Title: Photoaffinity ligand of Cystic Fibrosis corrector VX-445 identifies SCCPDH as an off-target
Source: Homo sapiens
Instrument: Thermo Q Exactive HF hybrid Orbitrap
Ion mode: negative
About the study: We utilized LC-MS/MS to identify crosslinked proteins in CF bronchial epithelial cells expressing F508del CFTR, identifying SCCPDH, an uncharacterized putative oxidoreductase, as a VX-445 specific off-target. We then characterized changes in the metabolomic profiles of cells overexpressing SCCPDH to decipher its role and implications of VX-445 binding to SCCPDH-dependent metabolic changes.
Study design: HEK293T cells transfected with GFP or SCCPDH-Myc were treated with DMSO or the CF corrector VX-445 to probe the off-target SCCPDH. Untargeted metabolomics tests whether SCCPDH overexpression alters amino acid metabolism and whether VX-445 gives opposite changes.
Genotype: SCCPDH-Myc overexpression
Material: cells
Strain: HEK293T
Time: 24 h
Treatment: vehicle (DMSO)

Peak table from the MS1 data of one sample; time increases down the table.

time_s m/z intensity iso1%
271 125.872 2.5e5 -
271 172.842 9.3e4 -
271 299.866 4.7e4 -
271 159.844 2.1e5 -
271 168.831 2.0e5 -
271 132.945 1.1e5 -
271 151.980 2.4e4 -
272 70.946 1.0e5 -
272 96.922 8.5e4 -
272 72.943 7.2e4 -
272 170.829 3.7e4 -
272 496.268 3.2e4 -
272 473.004 2.5e4 -
272 196.811 2.1e5 -
272 118.000 1.2e5 -
272 263.889 3.5e4 -
272 119.907 2.5e4 -
272 150.886 5.3e4 -
272 152.002 4.3e4 -
272 129.866 3.8e4 -
272 254.997 2.8e4 -
272 300.991 2.8e4 -
272 160.837 2.7e4 -
273 197.810 1.8e5 -
273 112.985 1.7e5 -
273 116.003 1.6e5 -
273 195.814 1.3e5 -
273 199.807 8.1e4 -
273 197.038 6.3e4 -
273 161.849 6.1e4 -
273 195.817 6.0e4 -
273 213.889 5.8e4 -
273 199.035 5.6e4 -
273 152.883 5.2e4 -
273 217.865 4.7e4 -
273 203.844 4.7e4 -
273 280.070 4.6e4 -
273 256.994 4.0e4 -
273 153.977 2.3e4 -
273 127.869 2.2e5 -
273 179.840 1.8e5 -
273 209.833 1.7e5 -
273 283.068 7.1e4 -
273 183.834 6.2e4 -
273 163.846 5.8e4 -
273 215.886 4.1e4 -
273 136.862 3.7e4 -
273 197.815 3.4e4 -
273 181.837 1.9e5 -
273 199.799 3.7e4 -
273 278.073 2.5e4 -
273 210.842 2.5e4 -
273 197.813 7.9e4 -
273 119.946 3.2e4 -
273 154.928 2.9e4 -
274 197.803 8.9e4 -
274 439.684 6.2e4 -
274 215.868 5.7e4 -
274 443.678 4.5e4 -
274 123.877 3.1e4 -
274 195.805 6.1e4 -
274 467.715 3.5e4 -
274 471.709 2.7e4 -
274 441.681 7.9e4 -
274 469.712 4.2e4 -
275 106.040 3.6e4 -
275 146.923 2.6e4 -
276 92.928 1.6e5 -
276 315.833 7.5e4 -
276 188.056 2.4e5 -
276 102.957 3.7e4 -
276 317.830 5.8e4 12
277 192.928 2.4e4 -
277 193.815 1.3e5 -
277 189.858 3.9e4 -
278 146.938 3.6e4 -
278 126.880 2.4e4 -
279 267.997 3.2e4 -
279 124.991 2.5e4 -
279 187.861 5.7e4 -
279 246.015 3.9e4 -
279 348.898 3.6e4 -
279 141.867 2.4e4 -
280 132.867 2.2e5 -
280 210.038 4.6e4 -
280 350.895 4.0e4 -
280 170.833 3.3e4 -
280 134.865 7.4e4 -
280 399.102 2.7e4 -
280 256.044 2.5e4 -
280 136.862 6.3e4 -
281 189.059 1.4e5 12
281 144.066 6.5e4 -
281 170.045 3.9e4 -
281 278.026 2.6e4 -
281 128.035 1.2e5 -
281 172.962 2.4e4 -
281 115.003 2.2e5 4
281 182.990 3.1e4 -
282 71.014 2.5e4 -
283 172.121 2.4e5 -
285 597.306 7.4e4 34
286 271.062 1.3e5 -
286 264.060 5.6e4 -
287 146.965 3.9e4 -
287 142.050 3.1e4 -
287 410.191 2.8e4 -
287 358.995 2.4e4 -
288 128.996 2.6e4 -
288 204.086 4.2e4 -
288 393.035 3.5e4 -
288 188.998 3.1e4 -
288 192.989 2.9e4 -
288 223.000 2.8e4 -
288 433.012 2.7e4 -
288 413.210 5.5e4 32
288 271.070 3.8e4 -
288 162.982 2.7e4 -
289 194.988 3.3e4 -
289 116.995 3.1e4 -
289 180.989 2.7e4 -
289 469.029 2.6e4 -
289 274.089 1.6e5 -
289 435.192 8.9e4 -
289 128.996 3.3e4 -
289 381.020 2.8e4 -
289 91.030 2.4e4 -
289 116.050 8.3e4 -
289 432.173 4.0e4 37
289 308.998 3.7e4 -
289 383.015 3.0e4 -
289 368.999 3.0e4 -
289 147.044 6.8e4 -
289 571.290 6.7e4 36
289 409.217 5.4e4 -
289 455.014 2.5e4 -
289 451.002 2.3e4 -
290 267.010 5.2e4 -
290 355.020 4.3e4 -
290 273.017 4.2e4 -
290 305.023 2.7e4 -
290 483.009 2.6e4 -
290 436.196 2.5e4 -
290 129.019 9.4e4 -
290 291.007 5.4e4 -
290 317.007 4.6e4 -
290 341.004 4.6e4 -
290 373.010 4.4e4 -
290 152.996 4.3e4 -
290 391.001 3.3e4 -
290 301.012 2.9e4 -
290 465.018 2.9e4 -
290 360.059 2.7e4 -
290 249.019 2.3e4 -
290 146.045 7.1e4 -
290 336.993 3.0e4 -
290 154.992 2.5e4 -
290 413.026 2.3e4 -
290 92.996 1.2e5 -
290 181.991 6.1e4 -
290 170.987 5.5e4 -
290 226.995 4.6e4 -
290 319.002 3.3e4 -
290 258.110 2.5e4 -
290 127.000 2.3e4 -
290 197.003 2.3e4 -
291 154.088 1.5e5 -
291 187.941 8.7e4 -
291 207.107 6.1e4 -
291 144.991 5.7e4 -
291 94.995 4.9e4 -
291 235.003 4.4e4 -
291 299.016 4.0e4 -
291 349.013 3.9e4 -
291 186.998 2.7e4 -
291 174.128 2.6e4 -
291 259.001 5.9e4 -
291 323.013 5.1e4 -
291 162.998 2.9e4 -
291 431.016 2.9e4 -
291 401.005 2.9e4 -
291 331.023 2.5e4 -
291 415.021 2.5e4 -
291 359.056 1.5e5 9
291 351.005 3.5e4 -
291 185.006 3.0e4 -
291 437.023 2.7e4 -
291 268.110 2.3e4 -
291 342.076 3.1e4 -
291 276.991 3.0e4 -
291 419.032 2.4e4 -
292 116.928 1.3e5 -
292 337.029 3.0e4 -
292 333.018 3.0e4 -
292 423.007 2.7e4 -
292 241.010 4.6e4 -
292 387.026 3.2e4 -
292 241.113 2.9e4 -
292 131.009 2.8e4 -
292 145.013 6.4e4 -
292 352.185 3.6e4 -
293 232.059 7.3e4 12
293 176.998 4.0e4 -
293 101.024 3.7e4 -
293 179.056 3.7e4 -
293 142.992 2.6e4 -
293 318.052 2.3e4 -
293 240.109 2.4e5 -
293 232.932 3.8e4 -
293 172.126 3.0e4 -
294 215.033 8.1e4 -
294 217.029 3.4e4 -
294 229.048 2.3e4 -
294 447.027 2.3e4 -
294 269.055 1.9e5 -
294 174.040 1.3e5 -
294 271.052 6.1e4 -
294 487.020 2.5e4 -
294 143.045 5.6e4 -
294 130.992 4.5e4 -
294 209.004 3.9e4 -
294 233.078 7.0e4 -
294 463.023 2.9e4 -
294 109.040 2.8e4 -
294 286.996 2.6e4 -
295 297.995 2.4e4 -
295 242.078 4.0e4 -
295 308.097 3.8e4 -
295 296.074 9.2e4 -
295 154.062 7.5e4 -
296 160.841 1.6e5 -
296 162.838 1.3e5 -
296 164.835 4.2e4 -
297 198.074 2.3e4 -
297 131.090 3.6e4 -
297 88.040 2.0e5 -
298 106.041 4.9e4 -
298 408.126 3.0e4 -
298 174.035 6.5e4 -
299 302.991 2.6e4 -
299 174.049 2.4e4 -
299 132.029 3.2e4 -
299 114.019 1.3e5 -
299 156.029 7.9e4 -
299 176.044 1.5e5 -
299 242.028 6.6e4 -
300 112.040 9.8e4 -
300 334.998 3.0e4 -
300 367.004 3.3e4 -
300 351.009 3.1e4 -
300 115.003 6.6e4 -
300 220.988 4.8e4 -
300 285.001 4.5e4 -
300 188.981 3.8e4 -
300 273.966 6.9e4 -
300 568.101 5.7e4 -
300 202.997 4.1e4 -
301 371.071 2.4e5 12
301 268.963 7.1e4 -
301 393.053 6.0e4 -
301 349.089 5.0e4 -
301 252.994 3.9e4 -
301 399.010 3.0e4 -
301 317.007 3.7e4 -
302 174.037 6.6e4 -
302 231.999 2.4e4 -
302 415.034 2.3e4 -
303 264.010 6.9e4 -
303 139.051 2.7e4 -
303 259.018 2.6e4 -
305 243.062 9.4e4 10
305 325.065 3.8e4 -
306 197.066 8.7e4 -
306 136.862 5.7e4 -
306 130.039 2.9e4 -
307 280.104 7.4e4 11
307 213.013 7.3e4 -
307 227.960 4.2e4 -
307 134.864 1.3e5 -
307 257.078 7.6e4 -
307 253.908 5.1e4 -
307 347.047 3.9e4 -
308 132.867 2.3e5 -
308 430.084 4.7e4 19
308 308.099 1.3e5 14
308 134.865 7.6e4 -
309 255.905 3.3e4 -
309 247.994 2.9e4 -
309 132.867 2.0e5 -
309 185.993 6.3e4 -
309 128.038 2.4e4 -
310 196.022 1.7e5 -
310 160.841 1.2e5 -
310 164.835 3.3e4 -
310 162.838 1.1e5 -
312 157.011 2.6e4 -
312 115.920 2.4e4 -
313 187.037 8.1e4 -
313 102.957 3.0e4 -
314 146.965 3.7e4 -
314 116.928 1.3e5 -
314 151.060 1.2e5 -
314 276.018 5.6e4 -
314 293.049 3.4e4 -
314 350.072 3.3e4 -
314 363.107 2.5e4 -
314 242.052 5.2e4 -
314 189.034 2.5e4 -
315 198.074 7.0e4 -
315 282.084 1.5e5 -
316 231.023 7.2e4 -
316 204.004 3.3e4 -
316 104.035 2.7e4 -
316 326.109 2.1e5 10
316 116.035 1.0e5 -
316 98.025 7.8e4 -
316 315.081 6.6e4 -
316 74.025 4.9e4 -
316 84.045 2.6e4 -
316 214.033 1.3e5 7
316 298.114 2.3e4 -
317 269.088 6.4e4 -
317 367.136 3.4e4 -
317 107.025 3.3e4 -
317 84.009 2.4e4 -
317 331.055 4.2e4 -
317 310.151 4.1e4 -
317 208.072 3.0e4 -
317 179.056 1.6e5 8
317 225.061 4.7e4 -
317 71.014 2.8e4 -
318 214.048 4.4e4 13
318 230.007 1.2e5 6
318 397.930 3.8e4 -
318 481.892 4.3e4 -
318 565.853 4.1e4 14
318 649.815 3.0e4 -
318 700.717 2.4e4 -
319 733.777 2.4e4 -
321 129.962 1.9e5 -
322 112.985 1.6e5 -
322 844.134 6.9e4 -
323 972.572 7.0e4 -
323 674.710 3.8e4 -
323 969.575 1.9e5 -
323 928.594 1.3e5 54
323 720.687 8.0e4 -
323 802.154 6.1e4 -
323 719.690 5.6e4 -
323 928.096 4.6e4 -
323 297.886 1.6e5 26
323 803.651 9.2e4 -
323 300.878 5.5e4 -
323 971.075 5.4e4 145
323 213.924 4.2e4 -
323 465.808 1.3e5 -
324 758.671 1.6e5 -
324 552.763 1.1e5 -
324 636.724 8.8e4 16
324 801.154 4.9e4 -
324 1011.057 2.8e4 -
324 972.075 2.5e4 -
324 214.919 1.9e5 -
324 842.633 1.5e5 -
324 970.076 6.6e4 -
324 760.172 5.4e4 -
324 845.133 4.5e4 46
324 835.646 4.0e4 -
324 969.077 3.9e4 -
324 1013.056 3.8e4 161
324 118.930 2.9e4 -
324 172.985 2.8e4 -
324 970.574 2.5e5 -
324 759.671 1.8e5 67
324 384.840 1.0e5 -
324 885.115 4.6e4 -
324 929.096 4.3e4 -
324 676.708 3.4e4 -
324 718.192 2.9e4 -
324 717.192 2.9e4 -
325 843.632 2.6e5 -
325 927.594 2.0e5 -
325 926.595 1.2e5 -
325 1011.556 1.1e5 93
325 804.649 1.1e5 16
325 468.801 9.9e4 -
325 845.631 8.6e4 -
325 1010.556 6.9e4 -
325 927.096 4.7e4 -
325 804.152 3.1e4 -
325 762.669 2.4e4 -
325 968.575 2.3e5 -
325 885.614 2.5e5 -
325 886.115 8.3e4 63
325 843.135 5.7e4 -
325 759.173 4.7e4 -
325 1012.057 4.7e4 -
325 930.094 2.4e4 -
325 844.632 1.5e5 -
325 846.631 3.0e4 -
